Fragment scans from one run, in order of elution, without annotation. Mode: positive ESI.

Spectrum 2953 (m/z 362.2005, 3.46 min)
```
  <46.065, 3999>
  <112.071, 1999>
  <112.913, 1999>
  <119.091, 1999>
  <130.090, 1999>
  <132.111, 1999>
  <133.822, 1999>
  <136.077, 1999>
  <138.855, 1999>
  <139.996, 1999>
  <145.960, 1999>
  <146.074, 1999>
  <147.088, 9999>
  <153.050, 1999>
  <171.143, 1999>
  <172.113, 7997>
  <172.951, 3999>
  <174.062, 1999>
  <174.946, 1999>
  <189.128, 1999>
  <193.021, 1999>
  <193.877, 1999>
  <198.957, 1999>
  <213.758, 1999>
  <214.962, 1999>
  <220.921, 3999>
  <258.943, 3999>
  <260.975, 7997>
```

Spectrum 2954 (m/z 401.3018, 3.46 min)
```
  <136.069, 6664>
  <154.947, 3332>
  <156.100, 3332>
  <157.985, 3332>
  <160.016, 3332>
  <161.014, 3332>
  <169.103, 3332>
  <169.913, 3332>
  <170.829, 3332>
  <171.112, 3332>
  <172.102, 3332>
  <172.920, 3332>
  <179.106, 3332>
  <180.044, 3332>
  <185.173, 3332>
  <187.098, 3332>
  <187.783, 3332>
  <198.113, 3332>
  <198.832, 3332>
  <205.883, 3332>
  <206.965, 3332>
  <209.868, 3332>
  <214.962, 9999>
  <256.977, 9999>
  <267.182, 6664>
  <276.981, 6664>
  <342.927, 6664>
  <401.304, 9999>
```

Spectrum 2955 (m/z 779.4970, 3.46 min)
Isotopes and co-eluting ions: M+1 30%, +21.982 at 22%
```
  <98.888, 1500>
  <184.083, 6928>
  <202.805, 750>
  <203.885, 750>
  <231.166, 1500>
  <233.269, 750>
  <236.867, 750>
  <237.062, 750>
  <239.772, 750>
  <242.041, 750>
  <246.008, 750>
  <249.796, 750>
  <253.947, 750>
  <256.733, 750>
  <257.827, 750>
  <259.803, 750>
  <267.081, 750>
  <270.940, 750>
  <390.805, 1500>
  <398.799, 750>
  <404.658, 750>
  <411.865, 750>
  <467.765, 1500>
  <701.533, 2250>
  <733.617, 1500>
  <735.495, 1500>
  <758.537, 1500>
  <779.504, 9999>
```

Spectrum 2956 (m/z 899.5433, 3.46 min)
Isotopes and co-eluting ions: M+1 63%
```
  <287.127, 3652>
  <294.733, 3652>
  <308.700, 3652>
  <317.070, 1826>
  <327.073, 1826>
  <413.304, 3652>
  <430.680, 3652>
  <440.246, 1826>
  <460.894, 1826>
  <464.764, 1826>
  <465.016, 1826>
  <469.274, 3652>
  <474.577, 1826>
  <475.321, 1826>
  <477.803, 1826>
  <478.904, 1826>
  <483.463, 1826>
  <488.815, 1826>
  <488.939, 1826>
  <494.667, 1826>
  <495.756, 1826>
  <496.344, 1826>
  <504.288, 1826>
  <573.507, 9999>
  <600.345, 3652>
  <682.002, 3652>
  <699.234, 3652>
  <779.508, 5478>
```

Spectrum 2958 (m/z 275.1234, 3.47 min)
```
  <70.064, 2763>
  <98.976, 9999>
  <99.081, 1382>
  <100.070, 1382>
  <103.881, 1382>
  <107.051, 1382>
  <109.043, 1382>
  <113.046, 1382>
  <116.913, 1382>
  <119.070, 1382>
  <123.965, 1382>
  <126.066, 2763>
  <127.933, 1382>
  <128.145, 1382>
  <132.070, 1382>
  <134.969, 1382>
  <136.059, 1382>
  <142.895, 1382>
  <148.902, 1382>
  <150.063, 2763>
  <150.908, 1382>
  <151.052, 1382>
  <152.060, 5527>
  <154.935, 2763>
  <155.042, 2763>
  <182.874, 2763>
  <192.916, 2763>
  <256.977, 2763>
```

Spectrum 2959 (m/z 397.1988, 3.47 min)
```
  <84.083, 2436>
  <100.078, 1461>
  <127.103, 975>
  <128.099, 487>
  <129.104, 7797>
  <130.043, 487>
  <131.848, 487>
  <133.040, 487>
  <134.120, 487>
  <136.067, 487>
  <137.051, 9999>
  <139.158, 487>
  <149.853, 487>
  <153.013, 487>
  <164.039, 487>
  <180.979, 975>
  <233.829, 487>
  <237.883, 487>
  <238.251, 487>
  <243.052, 487>
  <252.156, 487>
  <256.977, 1461>
  <259.726, 487>
  <261.107, 487>
  <263.976, 487>
  <265.898, 487>
  <311.983, 975>
  <336.897, 975>
```

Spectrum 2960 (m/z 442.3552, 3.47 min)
```
  <141.043, 443>
  <143.152, 443>
  <147.057, 443>
  <147.195, 443>
  <147.929, 443>
  <158.091, 443>
  <159.030, 4853>
  <162.177, 443>
  <167.877, 443>
  <173.044, 443>
  <174.042, 9999>
  <175.128, 443>
  <175.981, 443>
  <181.800, 443>
  <182.806, 443>
  <189.793, 443>
  <192.089, 443>
  <195.922, 443>
  <197.244, 443>
  <203.801, 443>
  <207.262, 443>
  <209.189, 443>
  <211.192, 443>
  <221.173, 443>
  <256.968, 886>
  <291.075, 2215>
  <360.906, 886>
  <387.307, 886>
```

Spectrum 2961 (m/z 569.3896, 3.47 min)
```
  <174.043, 2917>
  <174.144, 2917>
  <211.878, 1459>
  <212.110, 1459>
  <246.881, 1459>
  <250.852, 1459>
  <254.238, 1459>
  <255.261, 1459>
  <261.975, 1459>
  <262.893, 1459>
  <264.762, 1459>
  <269.863, 1459>
  <273.846, 1459>
  <278.968, 1459>
  <279.971, 1459>
  <287.987, 1459>
  <288.107, 1459>
  <291.089, 1459>
  <296.165, 1459>
  <297.204, 1459>
  <324.850, 2917>
  <341.770, 2917>
  <438.293, 5834>
  <449.071, 2917>
  <471.176, 2917>
  <551.381, 2917>
  <556.607, 2917>
  <569.392, 9999>
```

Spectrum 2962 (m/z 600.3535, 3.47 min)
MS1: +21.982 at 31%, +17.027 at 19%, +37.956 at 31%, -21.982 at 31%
```
  <196.162, 1999>
  <200.237, 1999>
  <220.259, 1999>
  <221.916, 1999>
  <223.846, 1999>
  <227.268, 1999>
  <234.079, 1999>
  <236.789, 1999>
  <238.017, 1999>
  <241.173, 1999>
  <242.071, 1999>
  <242.209, 1999>
  <246.149, 1999>
  <246.292, 1999>
  <246.877, 1999>
  <248.768, 1999>
  <273.328, 3999>
  <323.221, 3999>
  <336.947, 1999>
  <338.897, 1999>
  <340.316, 1999>
  <342.030, 1999>
  <343.862, 1999>
  <348.773, 1999>
  <354.156, 3999>
  <355.244, 1999>
  <358.714, 1999>
  <415.341, 9999>
```

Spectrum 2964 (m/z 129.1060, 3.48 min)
```
  <40.029, 309>
  <40.977, 361>
  <42.034, 361>
  <42.993, 361>
  <43.916, 309>
  <49.001, 309>
  <52.047, 309>
  <53.064, 309>
  <54.912, 309>
  <55.056, 721>
  <56.050, 1804>
  <56.923, 309>
  <57.071, 309>
  <59.062, 361>
  <59.965, 309>
  <60.068, 309>
  <60.939, 361>
  <61.074, 309>
  <67.056, 721>
  <68.060, 361>
  <69.888, 361>
  <70.067, 361>
  <81.044, 721>
  <82.057, 1443>
  <83.064, 721>
  <84.084, 9999>
  <89.875, 361>
  <111.056, 721>
```

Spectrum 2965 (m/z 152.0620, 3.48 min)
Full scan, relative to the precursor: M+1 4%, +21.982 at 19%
```
  <43.029, 545>
  <55.030, 713>
  <80.026, 320>
  <82.041, 610>
  <107.039, 480>
  <109.054, 428>
  <110.038, 5161>
  <135.034, 9999>
  <152.060, 1218>
```

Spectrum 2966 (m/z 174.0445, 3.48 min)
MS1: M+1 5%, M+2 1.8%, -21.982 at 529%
```
  <40.991, 688>
  <42.033, 688>
  <55.033, 688>
  <56.054, 688>
  <68.053, 688>
  <78.007, 688>
  <80.025, 1377>
  <82.040, 1377>
  <84.051, 688>
  <93.009, 1377>
  <93.118, 688>
  <97.064, 688>
  <107.039, 688>
  <108.089, 1377>
  <109.054, 1377>
  <110.036, 6342>
  <114.916, 688>
  <118.071, 688>
  <119.071, 688>
  <122.011, 688>
  <125.145, 688>
  <128.100, 688>
  <130.067, 3984>
  <134.053, 688>
  <135.033, 9999>
  <145.090, 688>
  <152.058, 2754>
  <153.050, 1377>
```

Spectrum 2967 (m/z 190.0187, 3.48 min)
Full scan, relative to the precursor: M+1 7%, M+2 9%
```
  <44.050, 8568>
  <45.024, 8568>
  <46.065, 8568>
  <47.054, 9999>
  <50.956, 8568>
  <51.988, 8568>
  <60.048, 9999>
  <62.019, 9999>
  <69.068, 9999>
  <85.066, 9999>
  <118.067, 9999>
  <127.032, 9999>
  <130.063, 9999>
  <131.052, 9999>
  <134.060, 9999>
  <135.064, 8568>
  <135.972, 8568>
  <136.977, 8568>
  <140.013, 8568>
  <140.852, 9999>
  <144.053, 9999>
  <145.075, 9999>
  <146.996, 9999>
  <155.064, 9999>
  <156.070, 9999>
  <157.082, 9999>
  <162.077, 9999>
  <180.006, 9999>
```

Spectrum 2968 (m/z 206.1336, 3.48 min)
```
  <40.933, 544>
  <43.932, 544>
  <59.987, 544>
  <64.928, 544>
  <69.028, 544>
  <78.916, 544>
  <80.035, 544>
  <82.997, 9999>
  <96.078, 544>
  <101.007, 1088>
  <105.950, 544>
  <111.008, 3095>
  <117.057, 544>
  <124.028, 5205>
  <132.056, 544>
  <133.045, 1088>
  <142.046, 544>
  <145.104, 466>
  <145.845, 466>
  <146.099, 1088>
  <147.037, 544>
  <150.079, 544>
  <161.080, 544>
  <163.832, 544>
  <164.023, 544>
  <170.051, 544>
  <188.111, 544>
  <190.067, 544>
```

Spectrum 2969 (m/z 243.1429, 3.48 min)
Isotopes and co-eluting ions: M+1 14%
```
  <41.040, 662>
  <46.067, 662>
  <54.978, 662>
  <56.985, 662>
  <67.993, 662>
  <73.052, 1323>
  <82.999, 1983>
  <84.046, 9999>
  <86.096, 8456>
  <95.066, 662>
  <97.089, 662>
  <98.979, 2646>
  <99.980, 1323>
  <100.981, 1983>
  <102.971, 662>
  <110.038, 662>
  <111.008, 662>
  <119.076, 1323>
  <129.071, 662>
  <132.106, 1323>
  <135.079, 662>
  <142.036, 1323>
  <156.041, 662>
  <161.004, 662>
  <168.072, 662>
  <169.846, 662>
  <197.141, 1323>
  <226.089, 1323>
```

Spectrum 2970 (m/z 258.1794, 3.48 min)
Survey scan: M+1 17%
```
  <60.083, 539>
  <69.071, 539>
  <74.931, 539>
  <85.030, 9999>
  <98.977, 6406>
  <99.981, 539>
  <112.924, 539>
  <157.018, 539>
```

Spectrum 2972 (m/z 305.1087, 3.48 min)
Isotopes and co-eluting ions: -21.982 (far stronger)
```
  <46.066, 837>
  <65.020, 837>
  <82.948, 837>
  <102.057, 837>
  <103.042, 837>
  <116.920, 837>
  <133.085, 837>
  <136.065, 9999>
  <141.937, 837>
  <146.914, 837>
  <152.199, 837>
  <153.058, 837>
  <163.048, 837>
  <176.063, 837>
  <178.901, 837>
  <188.153, 837>
  <193.963, 717>
  <194.106, 717>
  <194.210, 717>
  <195.039, 717>
  <204.902, 837>
  <205.931, 837>
  <213.110, 837>
  <222.951, 837>
  <265.101, 1673>
  <288.088, 1673>
  <295.346, 837>
  <302.023, 837>
```

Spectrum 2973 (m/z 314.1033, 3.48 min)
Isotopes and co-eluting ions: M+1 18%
```
  <97.030, 1432>
  <136.065, 2333>
  <137.051, 9999>
```

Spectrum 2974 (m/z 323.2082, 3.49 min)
```
  <59.064, 837>
  <73.084, 418>
  <95.064, 418>
  <98.977, 5400>
  <104.989, 837>
  <112.056, 418>
  <125.970, 418>
  <134.063, 418>
  <136.067, 418>
  <137.047, 2091>
  <148.893, 418>
  <172.071, 418>
  <182.001, 418>
  <194.116, 418>
  <197.003, 418>
  <199.977, 418>
  <204.120, 418>
  <231.886, 418>
  <233.239, 418>
  <240.033, 418>
  <240.262, 418>
  <241.001, 9999>
  <241.971, 418>
  <249.088, 418>
  <259.004, 418>
  <264.095, 418>
  <282.091, 837>
  <323.208, 2091>
```

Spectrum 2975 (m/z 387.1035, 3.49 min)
```
  <50.930, 1448>
  <82.940, 1448>
  <99.075, 1448>
  <129.862, 1448>
  <135.121, 1448>
  <135.878, 1448>
  <136.067, 9999>
  <137.072, 2895>
  <163.077, 1448>
  <171.804, 1448>
  <177.051, 1448>
  <192.054, 1448>
  <210.123, 1448>
  <210.879, 1448>
  <216.012, 1448>
  <241.003, 1448>
  <250.247, 1241>
  <267.842, 1448>
  <268.084, 1448>
  <269.063, 1448>
  <275.148, 1448>
  <291.929, 1448>
  <323.190, 1448>
  <332.009, 1448>
  <341.206, 1448>
  <368.908, 1448>
  <369.086, 2895>
  <374.931, 1448>
```

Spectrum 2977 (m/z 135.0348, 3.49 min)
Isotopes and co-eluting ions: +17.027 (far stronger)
```
  <41.058, 4284>
  <43.029, 4284>
  <43.976, 4284>
  <48.042, 4284>
  <50.017, 4284>
  <52.933, 4284>
  <57.925, 5000>
  <59.076, 4284>
  <59.988, 4284>
  <64.993, 4284>
  <65.901, 5000>
  <66.028, 4284>
  <76.095, 4284>
  <77.045, 4284>
  <80.030, 5000>
  <83.892, 4284>
  <84.040, 4284>
  <89.116, 4284>
  <90.986, 4284>
  <93.047, 9999>
  <97.980, 4284>
  <105.005, 4284>
  <107.060, 5000>
  <108.096, 4284>
  <109.898, 4284>
  <112.874, 4284>
  <115.137, 4284>
  <120.055, 5000>
```

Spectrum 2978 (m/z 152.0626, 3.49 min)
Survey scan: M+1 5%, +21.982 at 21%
```
  <43.030, 422>
  <55.031, 407>
  <80.025, 313>
  <82.043, 469>
  <107.039, 471>
  <110.039, 4233>
  <135.035, 9999>
  <152.060, 1282>
```

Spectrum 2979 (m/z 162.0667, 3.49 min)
```
  <43.018, 410>
  <46.997, 410>
  <55.031, 410>
  <56.051, 615>
  <58.066, 410>
  <60.085, 410>
  <70.065, 615>
  <73.012, 1026>
  <75.025, 410>
  <80.031, 410>
  <82.040, 410>
  <107.061, 410>
  <109.054, 615>
  <110.036, 2145>
  <134.078, 821>
  <135.035, 9999>
  <145.047, 410>
  <152.062, 1847>
```

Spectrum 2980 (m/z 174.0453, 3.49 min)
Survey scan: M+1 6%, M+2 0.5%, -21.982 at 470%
```
  <42.037, 1714>
  <45.013, 1999>
  <56.050, 1999>
  <57.035, 1999>
  <69.064, 1999>
  <71.051, 1999>
  <85.070, 1999>
  <108.087, 1999>
  <110.098, 1999>
  <111.931, 1714>
  <112.038, 1714>
  <112.922, 1714>
  <114.054, 1714>
  <117.060, 1714>
  <118.066, 1999>
  <119.009, 1714>
  <123.089, 1714>
  <123.921, 1714>
  <126.915, 1714>
  <127.075, 1714>
  <128.057, 1999>
  <128.934, 1714>
  <130.066, 9999>
  <132.000, 1714>
  <132.905, 1714>
  <135.854, 1714>
  <135.995, 1714>
  <157.084, 1999>
```

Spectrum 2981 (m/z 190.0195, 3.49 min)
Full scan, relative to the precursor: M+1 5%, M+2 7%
```
  <42.036, 4284>
  <46.041, 5000>
  <72.065, 5000>
  <84.073, 5000>
  <91.065, 4284>
  <98.979, 5000>
  <102.036, 5000>
  <105.983, 5000>
  <118.068, 5000>
  <136.945, 4284>
  <140.151, 4284>
  <143.065, 4284>
  <143.172, 4284>
  <144.088, 4284>
  <144.833, 4284>
  <145.067, 5000>
  <146.103, 4284>
  <147.003, 9999>
  <149.039, 4284>
  <150.040, 4284>
  <150.145, 4284>
  <151.866, 4284>
  <155.114, 4284>
  <156.065, 4284>
  <158.135, 4284>
  <158.944, 4284>
  <161.838, 4284>
  <172.071, 5000>
```

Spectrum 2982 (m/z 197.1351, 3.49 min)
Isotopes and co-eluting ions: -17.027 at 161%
```
  <46.066, 440>
  <110.039, 1636>
  <135.035, 4023>
  <152.060, 9999>
```

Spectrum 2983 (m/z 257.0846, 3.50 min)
```
  <98.978, 9999>
  <110.036, 431>
  <112.925, 575>
  <130.934, 431>
  <135.036, 575>
  <152.060, 2529>
  <154.935, 979>
  <196.952, 431>
  <214.960, 431>
```

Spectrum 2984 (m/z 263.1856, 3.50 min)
```
  <54.973, 862>
  <59.063, 862>
  <70.044, 862>
  <81.898, 862>
  <98.975, 4721>
  <101.008, 862>
  <104.993, 4311>
  <112.061, 9999>
  <115.018, 1725>
  <147.076, 862>
  <148.083, 862>
  <149.089, 1725>
  <152.059, 2588>
  <158.818, 862>
  <160.089, 862>
  <167.073, 862>
  <172.918, 862>
  <189.119, 739>
  <189.221, 739>
  <196.952, 862>
  <199.108, 862>
  <208.066, 862>
  <222.073, 862>
  <232.086, 2588>
  <235.873, 862>
  <242.288, 862>
  <245.175, 2588>
  <253.792, 862>
```

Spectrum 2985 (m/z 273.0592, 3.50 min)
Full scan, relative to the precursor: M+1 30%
```
  <46.070, 2500>
  <98.980, 5000>
  <104.074, 9999>
  <112.062, 2500>
  <114.961, 2500>
  <122.085, 9999>
  <133.889, 2500>
  <135.074, 2500>
  <147.086, 2500>
  <151.192, 2500>
  <152.057, 9999>
  <154.940, 2500>
  <164.812, 2142>
  <165.103, 2142>
  <167.079, 2142>
  <168.940, 2142>
  <169.143, 2142>
  <169.840, 2142>
  <171.922, 2142>
  <183.097, 2500>
  <190.916, 5000>
  <211.944, 2500>
  <213.999, 2500>
  <228.082, 2500>
  <231.078, 2500>
  <248.146, 2500>
  <255.998, 2500>
  <263.093, 2500>
```

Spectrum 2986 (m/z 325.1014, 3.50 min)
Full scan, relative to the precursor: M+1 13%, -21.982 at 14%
```
  <174.045, 9999>
```

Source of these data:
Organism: Homo sapiens
Instrument: ABI Sciex 6600 TripleTOF
Study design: Untargeted metabolomics of MCF-7 breast cancer cells comparing control cells with YEATS4 knockdown cells. The study tests how this histone crotonylation reader affects fatty acid metabolism. Pooled QC samples were also run.
Genotype: wild type
Material: breast cancer cells
Strain: MCF-7
This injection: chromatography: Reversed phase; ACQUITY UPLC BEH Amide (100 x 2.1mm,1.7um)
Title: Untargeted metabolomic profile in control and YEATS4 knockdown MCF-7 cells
